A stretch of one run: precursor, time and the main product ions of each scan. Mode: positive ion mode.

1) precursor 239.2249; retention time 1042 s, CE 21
mz = 55.020, rel = 0.07
mz = 56.035, rel = 0.08
mz = 75.037, rel = 0.08
mz = 82.068, rel = 0.07
mz = 99.865, rel = 0.07
mz = 102.128, rel = 1.00
mz = 127.083, rel = 0.07
mz = 154.954, rel = 0.07
mz = 198.872, rel = 0.07
mz = 208.898, rel = 0.09

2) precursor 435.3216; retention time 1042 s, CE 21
mz = 72.029, rel = 0.22
mz = 83.036, rel = 0.18
mz = 87.969, rel = 0.20
mz = 98.874, rel = 0.18
mz = 106.080, rel = 0.22
mz = 163.007, rel = 0.19
mz = 435.325, rel = 1.00

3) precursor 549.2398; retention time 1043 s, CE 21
mz = 82.937, rel = 1.00
mz = 123.974, rel = 0.86
mz = 216.970, rel = 0.86
mz = 287.146, rel = 0.96
mz = 530.183, rel = 0.95

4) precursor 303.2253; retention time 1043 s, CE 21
mz = 88.112, rel = 0.13
mz = 102.128, rel = 1.00
mz = 107.916, rel = 0.07
mz = 167.062, rel = 0.09

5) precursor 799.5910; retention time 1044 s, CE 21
mz = 196.155, rel = 0.77
mz = 265.163, rel = 0.73
mz = 384.131, rel = 0.79
mz = 487.713, rel = 1.00
mz = 653.250, rel = 0.75

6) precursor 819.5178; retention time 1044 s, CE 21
mz = 93.907, rel = 0.32
mz = 138.107, rel = 0.32
mz = 144.931, rel = 0.27
mz = 203.085, rel = 1.00
mz = 329.792, rel = 0.29
mz = 535.908, rel = 0.29
mz = 706.343, rel = 0.33

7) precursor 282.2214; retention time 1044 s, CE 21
mz = 56.907, rel = 0.04
mz = 69.098, rel = 0.04
mz = 83.998, rel = 0.04
mz = 99.081, rel = 0.04
mz = 106.971, rel = 0.04
mz = 197.778, rel = 0.04
mz = 282.222, rel = 1.00

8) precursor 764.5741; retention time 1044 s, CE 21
mz = 102.128, rel = 1.00
mz = 764.574, rel = 0.36

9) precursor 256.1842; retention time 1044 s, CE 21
mz = 125.107, rel = 0.01
mz = 194.009, rel = 0.04
mz = 256.184, rel = 1.00

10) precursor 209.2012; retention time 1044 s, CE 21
mz = 149.023, rel = 0.04
mz = 167.034, rel = 0.01
mz = 203.085, rel = 0.01
mz = 209.201, rel = 1.00

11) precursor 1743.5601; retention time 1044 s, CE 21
mz = 167.687, rel = 0.87
mz = 1005.054, rel = 1.00

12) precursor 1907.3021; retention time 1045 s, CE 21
mz = 164.068, rel = 0.86
mz = 167.633, rel = 0.76
mz = 192.397, rel = 1.00
mz = 320.245, rel = 0.81
mz = 366.938, rel = 0.81
mz = 948.567, rel = 0.84
mz = 1139.596, rel = 0.89
mz = 1272.679, rel = 0.83
mz = 1480.289, rel = 0.81

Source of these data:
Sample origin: Homo sapiens; human cytomegalovirus
MS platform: Thermo Orbitrap Exploris 240
Study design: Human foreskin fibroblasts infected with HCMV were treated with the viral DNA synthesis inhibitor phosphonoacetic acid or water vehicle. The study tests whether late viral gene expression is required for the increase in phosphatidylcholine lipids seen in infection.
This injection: strain: primary human foreskin fibroblasts (HFF); method: positive mode, reversed phase C18; treatment: HCMV infection with vehicle (water); time: 72 hours post infection; material: cultured primary fibroblast cells
Title: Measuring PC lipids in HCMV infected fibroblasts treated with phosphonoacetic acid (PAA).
